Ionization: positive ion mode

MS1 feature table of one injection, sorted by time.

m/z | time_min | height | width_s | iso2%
186.978 | 14.01 | 3.3e1 | 7 | -
113.015 | 14.04 | 3.4e1 | 33 | -
101.071 | 14.04 | 2.3e1 | 7 | -
186.983 | 14.05 | 3.9e1 | 5 | -
445.119 | 14.06 | 7.7e1 | 5 | -
508.195 | 14.06 | 4.5e1 | 4 | -
245.227 | 14.06 | 3.6e1 | 3 | -
417.233 | 14.06 | 2.6e1 | 6 | -
223.063 | 14.06 | 2.5e1 | 5 | -
297.079 | 14.06 | 2.5e1 | 4 | -
429.092 | 14.06 | 2.5e1 | 4 | -
337.277 | 14.07 | 6.7e1 | 5 | -
371.104 | 14.07 | 4.5e1 | 4 | -
494.175 | 14.07 | 4.3e1 | 5 | -
141.983 | 14.07 | 4.2e1 | 4 | -
446.123 | 14.08 | 4.5e1 | 5 | -
447.118 | 14.09 | 3.2e1 | 5 | -
182.962 | 14.10 | 3.0e1 | 14 | -
243.887 | 14.11 | 5.4e1 | 19 | -
141.957 | 14.11 | 1.9e1 | 8 | -
374.301 | 14.12 | 4.1e1 | 3 | -
352.322 | 14.13 | 6.9e1 | 6 | -
113.015 | 14.15 | 3.3e1 | 9 | -
115.965 | 14.15 | 2.8e1 | 8 | -
333.152 | 14.16 | 3.5e1 | 4 | -
261.222 | 14.16 | 3.2e1 | 5 | -
165.992 | 14.16 | 1.8e1 | 5 | -
235.166 | 14.16 | 1.8e1 | 4 | -
182.966 | 14.18 | 2.9e1 | 13 | -
867.317 | 14.20 | 1.9e1 | 7 | -
813.383 | 14.21 | 6.5e1 | 4 | -
756.528 | 14.21 | 3.4e1 | 3 | -
487.355 | 14.21 | 2.0e1 | 4 | -
271.085 | 14.22 | 7.2e1 | 5 | -
739.425 | 14.22 | 7.2e1 | 6 | -
693.454 | 14.22 | 5.3e1 | 8 | -
740.416 | 14.22 | 4.9e1 | 4 | -
767.388 | 14.22 | 4.5e1 | 6 | -
385.694 | 14.22 | 3.4e1 | 3 | -
667.396 | 14.22 | 3.0e1 | 5 | -
551.434 | 14.22 | 2.2e1 | 4 | -
815.388 | 14.22 | 4.6e1 | 6 | -
743.498 | 14.22 | 1.6e1 | 4 | -
765.392 | 14.23 | 2.6e1 | 4 | -
505.359 | 14.23 | 1.9e1 | 4 | -
661.353 | 14.23 | 1.7e1 | 6 | -
627.356 | 14.23 | 1.7e1 | 3 | -
145.960 | 14.24 | 2.7e1 | 5 | -
336.265 | 14.24 | 2.4e1 | 2 | -
707.398 | 14.26 | 1.8e1 | 4 | -
739.930 | 14.27 | 4.3e1 | 3 | -
145.957 | 14.27 | 2.7e1 | 18 | -
353.271 | 14.27 | 2.6e1 | 4 | -
813.394 | 14.27 | 5.3e1 | 4 | -
271.196 | 14.27 | 4.7e1 | 7 | -
433.241 | 14.27 | 4.7e1 | 7 | -
729.499 | 14.27 | 2.9e1 | 2 | -
385.190 | 14.28 | 6.8e1 | 7 | -
337.276 | 14.28 | 6.4e1 | 5 | -
355.281 | 14.28 | 5.1e1 | 4 | -
140.996 | 14.28 | 4.7e1 | 9 | -
618.437 | 14.28 | 2.4e1 | 5 | -
352.329 | 14.28 | 1.9e1 | 3 | -
417.240 | 14.28 | 1.9e1 | 7 | -
806.398 | 14.28 | 1.8e1 | 4 | -
561.331 | 14.28 | 1.6e1 | 4 | -
337.272 | 14.29 | 7.1e1 | 6 | -
245.227 | 14.29 | 2.8e1 | 4 | -
599.409 | 14.30 | 7.2e1 | 4 | -
633.405 | 14.30 | 6.5e1 | 6 | -
615.409 | 14.30 | 4.7e1 | 4 | -
673.433 | 14.30 | 2.5e1 | 2 | -
633.417 | 14.31 | 7.5e1 | 4 | -
600.417 | 14.31 | 5.2e1 | 3 | -
617.423 | 14.31 | 5.0e1 | 5 | -
616.410 | 14.31 | 4.9e1 | 4 | -
573.393 | 14.31 | 2.9e1 | 3 | -
113.014 | 14.34 | 3.5e1 | 7 | -
186.981 | 14.35 | 3.7e1 | 15 | -
245.882 | 14.38 | 2.8e1 | 8 | -
243.885 | 14.38 | 4.7e1 | 13 | -
165.991 | 14.38 | 2.3e1 | 14 | -
355.278 | 14.38 | 2.1e1 | 7 | -
142.992 | 14.38 | 2.0e1 | 8 | -
115.964 | 14.40 | 2.9e1 | 18 | -
468.451 | 14.41 | 1.6e1 | 17 | -
113.016 | 14.42 | 3.1e1 | 4 | -
110.018 | 14.42 | 1.7e1 | 13 | -
184.987 | 14.43 | 6.6e1 | 25 | -
539.186 | 14.43 | 2.3e1 | 4 | -
143.961 | 14.44 | 6.3e1 | 46 | -
270.091 | 14.44 | 2.6e1 | 2 | -
223.991 | 14.44 | 2.2e1 | 7 | -
100.011 | 14.44 | 1.7e1 | 24 | -
141.984 | 14.45 | 4.1e1 | 9 | -
101.072 | 14.45 | 1.8e1 | 11 | -
284.917 | 14.46 | 2.1e1 | 4 | -
613.219 | 14.46 | 1.8e1 | 7 | -
101.069 | 14.49 | 1.7e1 | 11 | -
143.964 | 14.51 | 6.0e1 | 4 | -
302.976 | 14.51 | 2.1e1 | 5 | -
111.520 | 14.52 | 5.8e1 | 85 | -
542.198 | 14.52 | 1.8e1 | 4 | -
223.988 | 14.53 | 2.1e1 | 10 | -
483.275 | 14.54 | 4.1e1 | 6 | -
606.583 | 14.54 | 2.1e1 | 6 | -
552.545 | 14.54 | 1.9e1 | 10 | -
312.260 | 14.55 | 5.5e1 | 4 | -
542.187 | 14.56 | 3.2e1 | 3 | -
511.223 | 14.56 | 2.5e1 | 5 | -
291.609 | 14.58 | 2.9e1 | 4 | -
967.561 | 14.58 | 1.9e1 | 4 | -
608.617 | 14.59 | 2.0e1 | 6 | -
546.494 | 14.59 | 1.9e1 | 6 | -
613.207 | 14.59 | 1.8e1 | 5 | -
140.995 | 14.60 | 4.6e1 | 21 | -
433.237 | 14.60 | 2.4e1 | 5 | -
141.987 | 14.60 | 6.0e1 | 10 | -
537.188 | 14.60 | 3.1e1 | 7 | -
543.193 | 14.60 | 3.0e1 | 5 | -
536.517 | 14.60 | 1.9e1 | 5 | -
312.263 | 14.61 | 6.6e1 | 10 | -
966.547 | 14.62 | 5.2e1 | 6 | -
578.196 | 14.62 | 3.0e1 | 4 | -
502.722 | 14.62 | 2.4e1 | 8 | -
554.565 | 14.62 | 1.9e1 | 10 | -
483.272 | 14.63 | 6.8e1 | 8 | -
639.121 | 14.63 | 4.7e1 | 9 | -
270.600 | 14.63 | 4.7e1 | 9 | -
542.194 | 14.63 | 3.6e1 | 9 | -
318.565 | 14.63 | 1.7e1 | 5 | -
634.624 | 14.63 | 1.7e1 | 8 | -
540.194 | 14.64 | 7.6e1 | 10 | -
1021.456 | 14.64 | 5.2e1 | 9 | -
1023.464 | 14.64 | 3.6e1 | 11 | -
511.219 | 14.64 | 3.1e1 | 8 | -
145.957 | 14.64 | 2.7e1 | 8 | -
607.180 | 14.64 | 2.4e1 | 9 | -
624.642 | 14.64 | 1.8e1 | 6 | -
290.609 | 14.65 | 5.0e1 | 13 | -
321.197 | 14.65 | 1.7e1 | 5 | -
1009.496 | 14.65 | 3.5e1 | 10 | -
503.222 | 14.65 | 2.4e1 | 4 | -
506.477 | 14.65 | 2.2e1 | 6 | -
284.908 | 14.65 | 2.0e1 | 7 | -
687.115 | 14.65 | 1.7e1 | 8 | -
659.288 | 14.66 | 5.6e1 | 3 | -
182.963 | 14.66 | 3.0e1 | 10 | -
291.607 | 14.66 | 2.5e1 | 12 | -
271.094 | 14.67 | 6.9e1 | 16 | -
685.121 | 14.67 | 2.8e1 | 4 | -
578.191 | 14.67 | 2.8e1 | 8 | -
624.324 | 14.67 | 2.6e1 | 7 | -
622.642 | 14.67 | 2.0e1 | 5 | -
468.460 | 14.67 | 2.0e1 | 5 | -
602.566 | 14.67 | 1.6e1 | 4 | -
502.224 | 14.68 | 3.4e1 | 12 | -
947.534 | 14.68 | 2.9e1 | 5 | -
497.313 | 14.68 | 2.4e1 | 11 | -
967.540 | 14.68 | 2.3e1 | 8 | -
467.266 | 14.69 | 4.9e1 | 12 | -
947.515 | 14.69 | 3.2e1 | 5 | -
1022.466 | 14.69 | 2.7e1 | 6 | -
687.125 | 14.69 | 2.2e1 | 5 | -
604.582 | 14.69 | 2.0e1 | 6 | -
494.467 | 14.69 | 1.7e1 | 3 | -
140.993 | 14.70 | 5.3e1 | 5 | -
616.410 | 14.70 | 2.6e1 | 5 | -
1022.486 | 14.70 | 2.3e1 | 6 | -
512.230 | 14.70 | 2.0e1 | 7 | -
599.413 | 14.70 | 1.8e1 | 5 | -
302.978 | 14.71 | 3.8e1 | 13 | -
727.485 | 14.71 | 2.6e1 | 6 | -
552.550 | 14.71 | 2.5e1 | 9 | -
536.192 | 14.71 | 2.5e1 | 6 | -
568.589 | 14.71 | 1.9e1 | 3 | -
536.511 | 14.71 | 2.0e1 | 5 | -
578.559 | 14.71 | 1.8e1 | 3 | -
518.471 | 14.72 | 1.8e1 | 7 | -
639.134 | 14.73 | 3.5e1 | 11 | -
270.597 | 14.73 | 3.4e1 | 6 | -
537.190 | 14.73 | 2.9e1 | 4 | -
606.596 | 14.73 | 2.5e1 | 8 | -
482.474 | 14.73 | 2.1e1 | 7 | -
508.481 | 14.74 | 3.0e1 | 3 | -
540.194 | 14.75 | 5.7e1 | 9 | -
648.648 | 14.75 | 1.9e1 | 5 | -
145.958 | 14.76 | 2.6e1 | 4 | -
767.450 | 14.76 | 2.9e1 | 12 | -
622.631 | 14.76 | 2.3e1 | 9 | -
733.449 | 14.76 | 2.2e1 | 5 | -
580.590 | 14.76 | 2.1e1 | 3 | -
540.552 | 14.77 | 2.2e1 | 4 | -
550.531 | 14.77 | 2.0e1 | 13 | -
537.188 | 14.77 | 1.9e1 | 5 | -
165.991 | 14.77 | 1.9e1 | 10 | -
726.479 | 14.78 | 6.9e1 | 11 | -
673.436 | 14.78 | 3.6e1 | 9 | -
967.553 | 14.78 | 2.1e1 | 8 | -
620.621 | 14.78 | 2.1e1 | 4 | -
594.600 | 14.79 | 1.9e1 | 4 | -
110.020 | 14.79 | 1.6e1 | 6 | -
691.447 | 14.80 | 2.9e1 | 4 | -
508.487 | 14.80 | 2.6e1 | 6 | -
527.244 | 14.81 | 3.3e1 | 3 | -
284.909 | 14.81 | 2.9e1 | 4 | -
534.508 | 14.81 | 1.9e1 | 5 | -
223.992 | 14.82 | 2.7e1 | 5 | -
496.485 | 14.82 | 2.4e1 | 5 | -
590.564 | 14.82 | 2.1e1 | 12 | -
304.974 | 14.82 | 2.1e1 | 17 | -
600.555 | 14.82 | 1.8e1 | 6 | -
509.409 | 14.82 | 2.2e1 | 4 | -
518.465 | 14.82 | 1.8e1 | 3 | -
576.551 | 14.83 | 2.4e1 | 11 | -
512.523 | 14.84 | 1.9e1 | 3 | -
508.269 | 14.85 | 3.0e1 | 5 | -
527.230 | 14.85 | 2.4e1 | 6 | -
506.470 | 14.85 | 2.4e1 | 6 | -
610.625 | 14.85 | 1.8e1 | 11 | -
967.564 | 14.85 | 1.8e1 | 6 | -
142.991 | 14.86 | 2.4e1 | 3 | -
580.211 | 14.86 | 1.9e1 | 8 | -
582.594 | 14.86 | 1.8e1 | 4 | -
674.647 | 14.86 | 1.7e1 | 4 | -
485.281 | 14.87 | 3.4e1 | 5 | -
283.280 | 14.87 | 3.2e1 | 4 | -
536.520 | 14.87 | 2.2e1 | 7 | -
504.448 | 14.87 | 1.7e1 | 5 | -
604.572 | 14.87 | 2.1e1 | 10 | -
413.279 | 14.87 | 1.7e1 | 5 | -
560.525 | 14.87 | 1.7e1 | 7 | -
678.675 | 14.87 | 1.7e1 | 4 | -
552.547 | 14.88 | 2.5e1 | 5 | -
658.624 | 14.88 | 2.1e1 | 6 | -
596.607 | 14.89 | 2.4e1 | 5 | -
510.501 | 14.89 | 2.4e1 | 5 | -
186.983 | 14.90 | 4.9e1 | 16 | -
142.990 | 14.90 | 2.6e1 | 3 | -
526.531 | 14.90 | 1.7e1 | 4 | -
650.654 | 14.91 | 2.3e1 | 6 | -
542.202 | 14.92 | 3.9e1 | 13 | -
620.608 | 14.92 | 3.1e1 | 5 | -
546.504 | 14.92 | 2.1e1 | 4 | -
614.559 | 14.92 | 1.7e1 | 9 | -
582.598 | 14.93 | 2.8e1 | 13 | -
509.281 | 14.93 | 2.3e1 | 4 | -
641.125 | 14.93 | 2.2e1 | 6 | -
286.913 | 14.93 | 2.1e1 | 4 | -
144.990 | 14.93 | 2.1e1 | 5 | -
576.542 | 14.93 | 2.1e1 | 6 | -
686.514 | 14.93 | 1.7e1 | 4 | -
156.991 | 14.93 | 1.7e1 | 4 | -
592.571 | 14.94 | 3.6e1 | 6 | -
578.565 | 14.94 | 2.6e1 | 12 | -
610.615 | 14.94 | 2.4e1 | 3 | -
580.209 | 14.94 | 2.1e1 | 5 | -
468.284 | 14.94 | 1.7e1 | 6 | -
560.516 | 14.95 | 3.4e1 | 4 | -
594.591 | 14.96 | 3.6e1 | 9 | -
606.590 | 14.96 | 3.1e1 | 5 | -
540.549 | 14.96 | 2.7e1 | 6 | -
618.586 | 14.96 | 2.3e1 | 6 | -
636.631 | 14.96 | 2.1e1 | 6 | -
468.453 | 14.96 | 1.8e1 | 12 | -
969.556 | 14.96 | 1.7e1 | 7 | -
580.585 | 14.97 | 2.8e1 | 22 | -
624.643 | 14.97 | 2.5e1 | 4 | -
603.417 | 14.97 | 2.5e1 | 6 | -
429.266 | 14.97 | 2.2e1 | 4 | -
223.993 | 14.98 | 3.5e1 | 9 | -
510.504 | 14.98 | 3.1e1 | 4 | -
532.482 | 14.98 | 2.2e1 | 9 | -
658.637 | 14.98 | 2.0e1 | 2 | -
662.652 | 14.98 | 1.9e1 | 4 | -
241.886 | 14.98 | 1.8e1 | 3 | -
631.602 | 14.98 | 1.7e1 | 3 | -
467.276 | 14.98 | 6.5e1 | 10 | -
142.989 | 14.98 | 3.1e1 | 4 | -
263.235 | 14.98 | 2.7e1 | 3 | -
554.572 | 14.98 | 2.4e1 | 9 | -
829.502 | 14.98 | 1.9e1 | 9 | -
338.172 | 14.99 | 3.9e1 | 4 | -
494.466 | 14.99 | 2.9e1 | 13 | -
512.521 | 14.99 | 2.8e1 | 4 | -
642.480 | 14.99 | 2.6e1 | 6 | -
767.462 | 14.99 | 2.4e1 | 5 | -
660.648 | 14.99 | 2.4e1 | 7 | -
715.214 | 14.99 | 2.0e1 | 5 | -
485.290 | 15.00 | 5.0e1 | 7 | -
588.544 | 15.00 | 2.1e1 | 4 | -
674.662 | 15.00 | 1.8e1 | 5 | -
510.499 | 15.01 | 3.4e1 | 7 | -
620.611 | 15.01 | 3.2e1 | 3 | -
687.138 | 15.01 | 2.3e1 | 10 | -
633.610 | 15.01 | 2.2e1 | 5 | -
182.965 | 15.02 | 5.0e1 | 13 | -
606.599 | 15.02 | 3.6e1 | 10 | -
564.540 | 15.02 | 3.5e1 | 12 | -
536.513 | 15.02 | 3.2e1 | 7 | -
767.448 | 15.02 | 1.8e1 | 6 | -
115.965 | 15.03 | 4.7e1 | 13 | -
482.472 | 15.03 | 2.2e1 | 4 | -
682.159 | 15.03 | 2.2e1 | 17 | -
678.687 | 15.03 | 1.8e1 | 4 | -
1013.527 | 15.03 | 1.8e1 | 6 | -
449.266 | 15.04 | 5.9e1 | 28 | -
522.495 | 15.04 | 3.7e1 | 5 | -
604.584 | 15.04 | 2.9e1 | 11 | -
245.882 | 15.04 | 4.1e1 | 37 | -
304.974 | 15.04 | 3.4e1 | 8 | -
608.617 | 15.04 | 2.4e1 | 4 | -
114.016 | 15.04 | 2.2e1 | 9 | -
540.542 | 15.04 | 2.2e1 | 5 | -
239.241 | 15.04 | 1.9e1 | 4 | -
485.284 | 15.05 | 6.2e1 | 16 | -
534.495 | 15.05 | 4.0e1 | 14 | -
610.621 | 15.05 | 2.6e1 | 7 | -
582.234 | 15.05 | 2.3e1 | 10 | -
609.196 | 15.05 | 2.2e1 | 7 | -
156.992 | 15.05 | 1.9e1 | 3 | -
658.622 | 15.05 | 1.9e1 | 6 | -
643.120 | 15.05 | 1.8e1 | 6 | -
125.972 | 15.05 | 1.6e1 | 9 | -
223.990 | 15.06 | 3.6e1 | 6 | -
580.583 | 15.06 | 3.5e1 | 6 | -
509.269 | 15.06 | 3.1e1 | 5 | -
598.458 | 15.06 | 2.7e1 | 6 | -
282.280 | 15.06 | 2.6e1 | 5 | -
544.210 | 15.06 | 2.1e1 | 6 | -
684.139 | 15.06 | 1.9e1 | 6 | -
682.150 | 15.07 | 2.2e1 | 4 | -
567.571 | 15.07 | 2.0e1 | 7 | -
565.564 | 15.07 | 1.9e1 | 8 | -
576.549 | 15.08 | 3.3e1 | 3 | -
582.588 | 15.08 | 3.1e1 | 11 | -
630.592 | 15.08 | 2.7e1 | 13 | -
560.513 | 15.08 | 2.5e1 | 6 | -
565.549 | 15.08 | 2.3e1 | 4 | -
602.562 | 15.08 | 2.3e1 | 6 | -
494.815 | 15.08 | 2.2e1 | 3 | -
518.468 | 15.08 | 2.1e1 | 4 | -
511.502 | 15.08 | 1.8e1 | 3 | -
540.203 | 15.08 | 1.7e1 | 6 | -
550.536 | 15.09 | 3.5e1 | 6 | -
564.552 | 15.09 | 3.4e1 | 7 | -
638.645 | 15.09 | 2.0e1 | 3 | -
664.663 | 15.09 | 1.9e1 | 11 | -
715.197 | 15.09 | 1.9e1 | 4 | -
620.608 | 15.09 | 3.9e1 | 5 | -
991.554 | 15.09 | 3.6e1 | 19 | -
622.631 | 15.09 | 3.0e1 | 12 | -
992.543 | 15.09 | 2.6e1 | 6 | -
591.564 | 15.09 | 1.8e1 | 10 | -
559.388 | 15.10 | 3.1e1 | 7 | -
618.598 | 15.10 | 3.0e1 | 13 | -
629.167 | 15.10 | 2.0e1 | 6 | -
101.966 | 15.10 | 1.8e1 | 7 | -
467.278 | 15.11 | 6.6e1 | 16 | -
543.199 | 15.11 | 6.5e1 | 27 | -
542.212 | 15.11 | 3.9e1 | 16 | -
138.980 | 15.11 | 3.8e1 | 19 | -
554.422 | 15.11 | 3.3e1 | 6 | -
100.960 | 15.11 | 3.0e1 | 5 | -
616.580 | 15.11 | 2.9e1 | 6 | -
546.495 | 15.11 | 2.7e1 | 11 | -
532.486 | 15.11 | 2.6e1 | 6 | -
509.486 | 15.11 | 1.7e1 | 3 | -
158.963 | 15.11 | 1.7e1 | 5 | -
642.590 | 15.12 | 2.5e1 | 5 | -
482.466 | 15.12 | 2.3e1 | 5 | -
649.646 | 15.12 | 2.2e1 | 16 | -
525.520 | 15.12 | 2.0e1 | 6 | -
580.579 | 15.13 | 4.2e1 | 7 | -
559.380 | 15.13 | 4.1e1 | 5 | -
506.470 | 15.13 | 3.1e1 | 38 | -
636.641 | 15.13 | 3.0e1 | 18 | -
117.962 | 15.13 | 2.7e1 | 29 | -
561.517 | 15.13 | 1.8e1 | 4 | -
522.501 | 15.14 | 4.3e1 | 5 | -
508.487 | 15.14 | 3.9e1 | 11 | -
592.587 | 15.14 | 3.9e1 | 5 | -
566.567 | 15.14 | 3.8e1 | 19 | -
582.223 | 15.14 | 2.7e1 | 7 | -
581.567 | 15.14 | 1.9e1 | 7 | -
540.554 | 15.15 | 3.8e1 | 14 | -
574.528 | 15.15 | 3.1e1 | 5 | -
241.886 | 15.15 | 1.9e1 | 4 | -
579.577 | 15.15 | 1.8e1 | 11 | -
544.200 | 15.15 | 2.3e1 | 6 | -
607.589 | 15.15 | 2.2e1 | 12 | -
666.682 | 15.15 | 2.0e1 | 5 | -
527.529 | 15.15 | 2.0e1 | 4 | -
545.204 | 15.15 | 1.9e1 | 14 | -
622.616 | 15.16 | 3.5e1 | 5 | -
496.496 | 15.16 | 2.8e1 | 5 | -
117.959 | 15.16 | 2.4e1 | 9 | -
480.460 | 15.16 | 2.3e1 | 9 | -
631.580 | 15.16 | 2.1e1 | 5 | -
684.155 | 15.16 | 1.7e1 | 10 | -
